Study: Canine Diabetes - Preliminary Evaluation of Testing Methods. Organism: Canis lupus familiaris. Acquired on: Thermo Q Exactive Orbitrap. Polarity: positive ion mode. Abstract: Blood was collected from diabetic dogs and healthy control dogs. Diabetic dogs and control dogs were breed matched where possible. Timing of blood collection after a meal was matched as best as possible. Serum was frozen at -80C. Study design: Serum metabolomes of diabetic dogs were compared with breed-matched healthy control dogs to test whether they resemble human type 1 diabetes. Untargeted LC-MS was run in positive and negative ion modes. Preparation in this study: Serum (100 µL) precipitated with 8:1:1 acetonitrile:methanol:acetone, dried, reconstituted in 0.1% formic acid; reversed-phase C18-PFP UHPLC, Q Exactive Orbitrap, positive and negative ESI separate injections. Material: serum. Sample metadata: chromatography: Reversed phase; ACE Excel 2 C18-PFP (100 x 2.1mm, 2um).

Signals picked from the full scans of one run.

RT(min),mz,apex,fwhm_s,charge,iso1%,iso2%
11.45,188.0701,6.1e6,2,1,11,1
11.45,305.1487,2.4e6,2,1,19,2
11.45,164.5336,1.7e6,2,2,17,-
11.45,185.0468,2.7e6,2,2,18,-
11.60,306.2628,1.1e7,3,1,16,2
11.60,289.2364,1.4e6,3,1,18,3
11.65,331.2467,4.6e6,4,1,19,3
11.65,140.0679,1.4e6,21,-,-,-
11.80,309.1298,1.5e6,2,1,17,-
12.06,274.2732,6.2e6,2,1,17,2
12.17,311.1844,1.9e6,2,1,20,3
12.47,89.5066,1.5e6,7,-,-,-
12.53,393.2848,9.8e6,3,1,23,3
12.53,376.2581,6.2e6,3,1,23,3
12.53,398.2402,5.8e6,3,1,23,3
12.53,421.3161,1.4e6,3,1,27,-
12.57,89.5066,1.4e6,4,-,-,-
12.63,89.5066,1.4e6,3,-,-,-
12.70,89.5066,1.4e6,1,-,-,-
12.73,89.5066,1.5e6,3,-,-,-
12.76,295.1895,6.6e6,2,1,18,2
12.76,89.5066,1.4e6,2,-,-,-
12.79,494.3232,2.0e6,3,1,26,5
12.81,89.5066,1.5e6,1,-,-,-
12.82,263.1998,3.7e6,2,1,18,2
12.83,89.5066,1.5e6,4,-,-,-
12.92,89.5066,1.5e6,3,-,-,-
12.95,299.2572,1.9e6,2,1,18,3
12.97,140.0679,1.5e6,10,1,6,-
12.97,520.3388,3.8e6,3,1,31,6
12.99,544.3386,4.4e6,3,1,31,6
13.02,89.5066,1.5e6,2,-,-,-
13.04,478.2918,2.3e6,2,1,27,5
13.04,502.2917,1.9e6,2,1,28,6
13.07,89.5066,1.5e6,3,-,-,-
13.07,110.0202,1.3e7,190,-,-,-
13.07,91.5044,1.4e6,62,-,-,-
13.11,544.3384,1.5e7,2,1,33,6
13.11,291.6461,1.8e6,3,2,33,-
13.12,279.6462,2.1e6,3,2,29,-
13.12,300.6325,1.8e6,3,2,31,-
13.12,288.6326,2.2e6,3,2,34,-
13.12,520.3386,1.9e7,3,1,29,5
13.13,542.3206,1.6e6,3,1,29,-
13.19,183.0800,2.5e6,3,1,14,-
13.19,89.5066,1.5e6,6,-,-,-
13.21,89.5066,1.4e6,1,-,-,-
13.24,111.5217,3.7e6,73,-,-,-
13.28,89.5066,1.5e6,7,-,-,-
13.29,111.5217,3.6e6,3,-,-,-
13.31,111.5216,3.7e6,1,-,-,-
13.34,111.5217,3.6e6,1,-,-,-
13.35,81.5204,2.3e6,1,-,-,-
13.37,81.5204,2.3e6,3,-,-,-
13.37,496.3386,4.5e6,3,1,28,5
13.37,89.5066,1.5e6,4,-,-,-
13.39,195.1011,1.3e7,3,1,12,1
13.42,111.5217,3.8e6,5,-,-,-
13.43,89.5066,1.6e6,4,-,-,-
13.46,111.5217,3.7e6,1,-,-,-
13.48,81.5204,2.0e6,17,-,-,-
13.48,89.5066,1.4e6,1,-,-,-
13.48,111.5217,3.7e6,1,-,-,-
13.49,111.5216,3.9e6,1,-,-,-
13.50,89.5065,1.4e6,5,-,-,-
13.55,111.0382,2.0e6,6,-,-,-
13.55,317.6589,1.6e6,4,2,30,-
13.55,496.3385,4.0e7,3,1,27,5
13.56,297.1457,1.9e6,4,2,32,-
13.56,518.3204,2.3e6,4,-,-,-
13.58,522.3541,1.7e6,4,1,29,6
13.59,399.2493,9.2e6,2,1,20,3
13.59,421.2312,2.8e6,2,1,21,4
13.64,111.5217,4.0e6,9,-,-,-
13.68,111.5217,4.0e6,3,-,-,-
13.68,89.5066,1.4e6,2,-,-,-
13.71,111.5217,4.1e6,5,-,-,-
13.74,522.3542,1.4e7,3,1,29,6
13.74,289.6403,1.5e6,4,2,28,-
13.82,111.5217,4.1e6,3,-,-,-
13.90,111.5217,4.2e6,4,-,-,-
13.94,111.5217,4.1e6,3,-,-,-
13.97,111.5217,4.3e6,2,-,-,-
13.99,109.5218,5.5e6,249,-,-,-
13.99,111.5216,4.5e6,1,-,-,-
14.09,510.3544,1.7e6,4,1,32,5
14.17,111.5217,4.6e6,12,-,-,-
14.19,221.1166,2.7e6,2,1,15,1
14.19,294.2055,1.8e6,2,1,19,2
14.20,111.5217,4.6e6,5,-,-,-
14.20,235.1686,2.7e6,2,1,16,-
14.28,111.5217,4.7e6,6,-,-,-
14.37,111.5217,4.5e6,3,-,-,-
14.42,111.5217,4.4e6,1,-,-,-
14.44,111.5217,4.5e6,1,-,-,-
14.44,524.3700,5.4e6,4,1,28,6
14.48,482.3232,2.6e6,3,1,28,5
14.48,111.5217,4.9e6,2,-,-,-
14.52,111.5217,4.6e6,6,-,-,-
14.53,90.5066,5.3e6,145,-,-,-
14.62,331.6745,2.0e6,5,2,34,-
14.63,546.3517,2.1e6,5,1,28,5
14.63,311.1610,2.0e6,5,2,34,-
14.63,524.3699,4.8e7,4,1,29,5
14.71,279.1583,3.7e6,2,1,18,2
14.71,149.0229,1.6e6,2,1,9,-
14.73,111.5217,4.4e6,10,-,-,-
14.75,330.3355,3.1e6,4,1,22,-
14.77,111.5217,4.5e6,1,-,-,-
14.77,91.5044,2.1e6,108,-,-,-
14.80,111.5217,4.6e6,2,-,-,-
14.83,111.5217,4.4e6,3,-,-,-
14.90,111.5217,4.4e6,2,-,-,-
14.96,242.2835,2.6e8,5,1,18,1
14.97,83.0603,2.6e7,10,-,-,-
15.04,111.5217,4.8e6,16,-,-,-
15.17,111.5217,4.6e6,1,-,-,-
15.19,111.5216,4.1e6,1,-,-,-
15.24,811.6025,1.5e6,156,-,-,-
15.29,111.5218,4.5e6,7,-,-,-
15.34,810.5989,2.8e6,160,-,-,-
15.37,111.5217,4.6e6,4,-,-,-
15.40,111.5217,4.5e6,3,-,-,-
15.45,111.5217,4.7e6,2,-,-,-
15.46,111.5216,4.8e6,1,-,-,-
15.49,85.0760,1.6e6,1,-,-,-
15.58,111.5217,5.0e6,10,-,-,-
15.63,85.0760,1.4e6,1,-,-,-
15.65,111.5217,5.0e6,1,-,-,-
15.66,85.0760,1.7e6,1,-,-,-
15.68,85.0760,1.4e6,1,-,-,-
15.70,111.5217,4.7e6,3,-,-,-
15.74,111.5217,5.3e6,2,-,-,-
15.80,85.0760,2.5e6,1,-,-,-
15.85,90.5066,6.2e6,122,-,-,-
15.85,85.0760,2.1e6,1,-,-,-
15.91,85.0760,1.4e6,1,-,-,-
15.95,111.5217,5.3e6,18,-,-,-
15.96,113.0163,3.9e6,232,-,-,-
16.03,85.0759,1.5e6,1,-,-,-
16.06,111.5216,5.3e6,1,-,-,-
16.08,85.0760,2.3e6,1,-,-,-
16.13,111.5217,5.2e6,7,-,-,-
16.14,85.0759,1.6e6,1,-,-,-
16.18,434.2286,3.8e6,97,-,-,-
16.22,85.0759,1.4e6,1,1,5,-
16.22,337.1660,1.6e6,4,1,20,37
16.27,85.0759,2.0e6,1,-,-,-
16.33,85.0759,1.4e6,2,-,-,-
16.37,85.0759,1.4e6,1,-,-,-
16.39,111.5217,5.3e6,16,-,-,-
16.39,99.5122,2.4e6,274,-,-,-
16.47,111.5218,5.1e6,7,-,-,-
16.60,806.5677,3.3e6,45,-,-,-
16.60,111.5218,5.4e6,4,-,-,-
16.60,91.5044,2.3e6,124,-,-,-
16.61,807.5713,1.8e6,45,-,-,-
16.62,391.2831,1.4e6,6,-,-,-
16.65,111.5217,5.2e6,1,-,-,-
16.67,111.0202,6.9e7,259,-,-,-
16.67,112.0176,2.7e7,259,-,-,-
16.67,112.5192,2.5e6,207,-,-,-
16.71,111.5217,5.3e6,6,-,-,-
16.76,111.5217,5.1e6,4,-,-,-
16.83,338.3406,2.7e6,5,1,26,3
16.85,131.5333,2.7e7,78,-,-,-
16.85,133.5297,1.6e6,29,-,-,-
16.86,186.9805,2.4e6,140,-,-,-
16.87,184.9851,6.1e6,140,-,-,-
16.90,111.5217,5.4e6,5,-,-,-
16.93,144.9818,5.4e6,59,-,-,-
16.93,146.9800,2.4e6,47,-,-,-
16.93,787.6025,2.1e6,72,-,-,-
16.95,247.1658,1.5e6,107,-,-,-
16.96,786.5990,4.1e6,72,-,-,-
16.96,101.0709,8.0e6,26,-,-,-
16.96,226.0114,2.1e6,27,1,8,39
16.99,105.0422,2.9e6,21,-,-,-
17.00,111.5217,5.0e6,6,-,-,-
17.00,132.5309,1.0e7,78,-,-,-
17.00,132.0352,2.7e6,33,-,-,-
17.01,122.0711,1.9e6,6,-,-,-
17.02,96.0681,1.8e6,4,-,-,-
17.02,113.0707,3.9e7,3,1,5,-
17.02,109.0758,1.5e6,3,-,-,-
17.03,140.0815,1.3e7,3,1,6,-
17.03,192.1000,1.7e6,3,1,8,-
17.03,95.0603,2.1e6,7,-,-,-
17.03,197.1027,1.8e6,6,1,8,-
17.03,98.0712,1.7e6,4,-,-,-
17.04,96.0555,1.4e6,7,1,5,-
17.05,124.0867,3.5e7,4,1,7,-
17.05,125.0707,8.8e6,6,-,-,-
17.05,153.0893,5.6e6,5,1,7,-
17.05,138.0659,1.7e6,8,1,6,-
17.05,163.0974,2.6e6,8,-,-,-
17.05,99.0551,2.5e7,4,1,5,-
17.08,176.1052,1.9e7,9,1,10,-
17.08,112.0629,7.2e6,8,-,-,-
17.08,84.0555,6.6e6,5,1,4,-
